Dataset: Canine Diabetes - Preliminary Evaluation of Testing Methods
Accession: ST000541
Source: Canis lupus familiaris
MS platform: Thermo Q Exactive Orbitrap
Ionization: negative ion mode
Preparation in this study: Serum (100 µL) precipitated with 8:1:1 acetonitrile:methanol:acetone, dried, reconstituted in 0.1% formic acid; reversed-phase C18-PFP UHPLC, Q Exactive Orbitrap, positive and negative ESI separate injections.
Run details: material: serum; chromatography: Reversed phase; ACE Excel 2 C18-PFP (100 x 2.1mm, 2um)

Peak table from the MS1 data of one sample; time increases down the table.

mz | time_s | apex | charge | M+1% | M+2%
368.0709 | 381 | 2.2e5 | 1 | 14 | -
390.0790 | 381 | 1.9e5 | 1 | 19 | -
346.0890 | 381 | 1.6e5 | 1 | 16 | -
412.0610 | 381 | 1.1e5 | 1 | 16 | -
92.0250 | 381 | 2.1e5 | - | - | -
254.0782 | 381 | 2.0e5 | 1 | 10 | -
88.9654 | 382 | 1.1e5 | - | - | -
326.1244 | 382 | 1.0e5 | 1 | 19 | -
159.0775 | 382 | 1.1e5 | - | - | -
116.0717 | 382 | 8.8e4 | - | - | -
307.9904 | 383 | 1.5e5 | 1 | 12 | -
278.0645 | 383 | 1.1e5 | 1 | 13 | -
220.0648 | 385 | 1.9e5 | 1 | 16 | -
161.0456 | 385 | 1.9e5 | - | - | -
88.9655 | 385 | 1.1e5 | - | - | -
217.1192 | 388 | 9.0e4 | - | - | -
126.0198 | 388 | 9.1e4 | - | - | -
246.0731 | 389 | 3.0e5 | 1 | 8 | -
282.0497 | 389 | 2.5e5 | 1 | 7 | 28
171.0412 | 389 | 1.2e5 | - | - | -
275.0651 | 389 | 6.2e5 | 1 | 13 | -
84.0087 | 389 | 4.7e5 | - | - | -
337.0354 | 389 | 1.6e5 | 1 | 14 | -
157.0254 | 389 | 1.5e5 | - | - | -
102.0195 | 389 | 1.4e5 | - | - | -
343.0525 | 389 | 9.2e4 | - | - | -
236.0564 | 389 | 1.4e5 | 1 | 16 | -
209.0930 | 389 | 1.3e5 | 1 | 11 | -
153.0306 | 389 | 1.0e5 | - | - | -
173.0455 | 390 | 3.0e5 | 1 | 9 | -
92.0067 | 390 | 1.9e5 | - | - | -
92.0250 | 390 | 2.2e5 | - | - | -
144.0454 | 390 | 1.4e5 | - | - | -
158.0822 | 390 | 1.2e5 | - | - | -
147.0664 | 391 | 8.4e4 | - | - | -
92.0250 | 392 | 2.3e5 | - | - | -
161.0456 | 393 | 2.0e5 | - | - | -
283.0683 | 394 | 8.9e4 | - | - | -
92.0067 | 394 | 1.6e5 | - | - | -
303.0832 | 395 | 1.0e5 | 1 | 13 | -
293.0545 | 395 | 8.7e4 | - | - | -
286.0908 | 398 | 5.3e5 | 1 | 11 | -
308.0987 | 398 | 5.0e5 | 1 | 12 | -
254.0800 | 398 | 3.2e5 | 1 | 9 | 32
330.0806 | 398 | 1.5e5 | 1 | 14 | -
276.0619 | 398 | 1.3e5 | - | - | -
348.0611 | 398 | 1.1e5 | - | - | -
169.0982 | 398 | 3.3e5 | 1 | 9 | -
142.0873 | 398 | 2.3e5 | 1 | 10 | -
92.0250 | 398 | 2.3e5 | - | - | -
75.0082 | 398 | 1.8e5 | - | - | -
127.0150 | 398 | 1.5e5 | - | - | -
219.0775 | 399 | 1.6e5 | 1 | 13 | -
96.0088 | 399 | 1.1e5 | - | - | -
92.0067 | 400 | 1.9e5 | - | - | -
149.0280 | 401 | 8.3e4 | - | - | -
289.0864 | 401 | 1.0e5 | 1 | 15 | -
281.0890 | 401 | 9.9e4 | - | - | -
250.9689 | 402 | 2.1e5 | 1 | 8 | 9
99.0197 | 403 | 1.7e5 | - | - | -
123.0201 | 403 | 1.3e5 | - | - | -
296.0998 | 403 | 8.6e4 | - | - | -
327.0945 | 404 | 2.5e5 | 1 | 13 | -
317.0654 | 404 | 1.0e5 | - | - | -
130.0873 | 404 | 9.4e4 | - | - | -
225.0880 | 404 | 4.7e5 | 1 | 11 | -
365.1355 | 404 | 1.1e5 | 1 | 24 | -
113.0356 | 405 | 2.4e5 | - | - | -
143.0714 | 405 | 2.0e5 | - | - | -
92.0067 | 406 | 1.8e5 | - | - | -
246.9916 | 406 | 1.4e5 | - | - | -
265.0828 | 407 | 9.0e4 | - | - | -
261.9848 | 408 | 5.4e5 | 1 | 9 | 8
305.0878 | 408 | 8.4e4 | - | - | -
235.0724 | 408 | 1.8e5 | 1 | 17 | -
286.9843 | 408 | 1.5e5 | - | - | -
187.1088 | 408 | 1.2e5 | - | - | -
330.0943 | 408 | 1.6e5 | 1 | 11 | -
284.0887 | 409 | 1.9e5 | - | - | -
217.9890 | 409 | 1.0e5 | - | - | -
250.9689 | 409 | 2.1e5 | 1 | 10 | 10
270.0053 | 410 | 1.5e5 | - | - | -
245.1141 | 410 | 1.1e5 | - | - | -
157.0506 | 410 | 2.3e5 | 1 | 8 | -
290.0342 | 410 | 8.5e4 | - | - | -
97.0404 | 411 | 8.5e4 | - | - | -
92.0250 | 411 | 2.0e5 | - | - | -
141.0307 | 411 | 3.0e5 | - | - | -
92.0067 | 411 | 1.9e5 | - | - | -
227.9972 | 411 | 1.3e5 | - | - | -
155.0462 | 411 | 8.5e4 | - | - | -
259.0135 | 411 | 1.0e5 | - | - | -
186.0772 | 411 | 8.7e4 | - | - | -
197.0431 | 412 | 3.0e5 | - | - | -
131.0714 | 412 | 2.3e5 | - | - | -
230.9968 | 412 | 8.6e4 | - | - | -
187.0142 | 412 | 8.4e4 | - | - | -
288.0184 | 412 | 2.1e5 | - | - | -
176.0644 | 412 | 9.5e4 | 1 | 17 | -
219.0775 | 412 | 1.4e5 | - | - | -
448.1439 | 413 | 3.7e5 | 1 | 19 | -
438.1148 | 413 | 1.0e5 | 1 | 14 | 33
470.1516 | 413 | 4.4e5 | 1 | 21 | 5
492.1338 | 413 | 9.5e4 | - | - | -
416.1329 | 413 | 8.8e4 | - | - | -
92.0250 | 414 | 2.1e5 | - | - | -
193.0539 | 414 | 4.2e5 | 1 | 16 | 6
98.0245 | 415 | 2.3e5 | - | - | -
127.0402 | 415 | 1.4e5 | - | - | -
92.0067 | 415 | 1.7e5 | - | - | -
218.0492 | 415 | 1.4e5 | 1 | 20 | -
303.0721 | 416 | 1.7e5 | 1 | 16 | -
242.0430 | 416 | 1.5e5 | - | - | -
130.0663 | 416 | 9.2e4 | - | - | -
181.0507 | 416 | 2.2e5 | - | - | -
176.0387 | 417 | 2.1e5 | 1 | 15 | 5
92.0067 | 417 | 1.8e5 | - | - | -
229.1192 | 418 | 3.3e5 | 1 | 11 | -
111.0200 | 418 | 1.9e5 | - | - | -
163.0436 | 418 | 1.8e5 | - | - | -
309.1082 | 418 | 9.3e4 | 1 | 23 | -
107.0250 | 418 | 1.6e5 | - | - | -
308.1173 | 418 | 1.5e5 | - | - | -
259.1298 | 419 | 1.4e5 | - | - | -
238.0179 | 419 | 2.0e5 | 1 | 11 | -
303.0721 | 419 | 1.9e5 | 1 | 13 | -
108.0202 | 420 | 1.2e5 | - | - | -
158.0823 | 420 | 3.6e5 | 1 | 8 | -
92.0067 | 420 | 1.9e5 | - | - | -
307.0759 | 421 | 1.0e5 | - | - | -
315.0723 | 421 | 8.3e4 | 1 | 18 | -
131.0714 | 422 | 9.9e4 | - | - | -
380.0986 | 422 | 8.9e4 | - | - | -
193.0354 | 422 | 8.8e4 | - | - | -
310.1157 | 422 | 2.2e5 | 1 | 13 | -
167.0326 | 423 | 1.6e5 | - | - | -
213.0381 | 423 | 9.7e4 | - | - | -
248.9604 | 424 | 1.1e5 | - | - | -
276.0488 | 425 | 1.9e5 | 1 | 15 | -
275.0885 | 425 | 2.3e5 | 1 | 11 | -
172.0980 | 426 | 2.1e5 | 1 | 8 | -
226.0697 | 426 | 1.3e5 | - | - | -
227.1037 | 426 | 1.7e5 | 1 | 13 | -
238.0179 | 426 | 1.4e5 | 1 | 12 | -
92.0067 | 427 | 1.8e5 | - | - | -
233.0122 | 427 | 1.3e5 | - | - | -
92.0250 | 428 | 1.8e5 | - | - | -
284.0348 | 428 | 9.5e4 | - | - | -
176.0750 | 428 | 4.1e5 | 1 | 8 | 4
92.0067 | 428 | 1.7e5 | - | - | -
245.1141 | 428 | 1.2e5 | - | - | -
331.0969 | 428 | 1.2e5 | - | - | -
165.0227 | 429 | 6.3e5 | 1 | 8 | 5
218.9968 | 429 | 1.4e5 | - | - | -
310.9313 | 429 | 8.3e4 | - | - | -
92.0250 | 429 | 1.7e5 | - | - | -
259.1298 | 429 | 1.5e5 | 1 | 14 | -
308.1172 | 429 | 1.4e5 | 1 | 17 | -
89.0238 | 430 | 2.8e5 | - | - | -
165.0302 | 430 | 8.5e4 | - | - | -
321.1070 | 430 | 8.8e4 | - | - | -
204.9809 | 430 | 8.4e4 | - | - | -
254.0128 | 431 | 2.1e5 | 1 | 11 | -
209.0091 | 431 | 1.1e5 | 1 | 13 | -
279.1019 | 431 | 3.6e5 | 1 | 12 | -
302.0679 | 431 | 2.3e5 | 1 | 12 | -
233.0124 | 431 | 2.9e5 | 1 | 9 | 5
122.0361 | 431 | 2.0e5 | - | - | -
229.1557 | 431 | 1.1e5 | - | - | -
104.9537 | 432 | 1.5e5 | - | - | -
136.0517 | 432 | 1.4e5 | - | - | -
110.0359 | 432 | 8.5e4 | - | - | -
283.0394 | 432 | 1.1e5 | - | - | -
278.0704 | 433 | 1.2e5 | 1 | 17 | -
219.0873 | 433 | 3.0e5 | 1 | 10 | -
157.0506 | 434 | 9.2e4 | - | - | -
285.0050 | 434 | 4.5e5 | 1 | 10 | 4
313.0565 | 434 | 2.6e5 | 1 | 13 | -
92.0067 | 434 | 1.8e5 | - | - | -
274.9763 | 434 | 1.3e5 | - | - | -
346.9754 | 434 | 1.0e5 | - | - | -
352.9923 | 434 | 8.3e4 | - | - | -
261.0073 | 434 | 3.3e5 | 1 | 13 | 5
328.9947 | 434 | 9.0e4 | - | - | -
92.0250 | 435 | 1.7e5 | - | - | -
92.0066 | 435 | 1.9e5 | - | - | -
123.9021 | 436 | 2.1e5 | - | - | -
136.8628 | 436 | 3.8e5 | - | - | -
190.0543 | 436 | 5.0e5 | 1 | 11 | 5
180.8997 | 436 | 8.3e4 | - | - | -
324.0724 | 436 | 1.1e5 | 1 | 15 | -
232.9147 | 436 | 8.6e4 | - | - | -
92.0250 | 437 | 1.6e5 | - | - | -
164.9569 | 437 | 1.2e5 | - | - | -
230.9966 | 437 | 9.8e4 | - | - | -
125.8999 | 437 | 1.3e5 | - | - | -
90.9923 | 438 | 8.6e4 | - | - | -
280.0856 | 438 | 1.2e5 | 1 | 18 | -
187.0610 | 439 | 1.5e5 | - | - | -
143.0712 | 439 | 1.3e5 | - | - | -
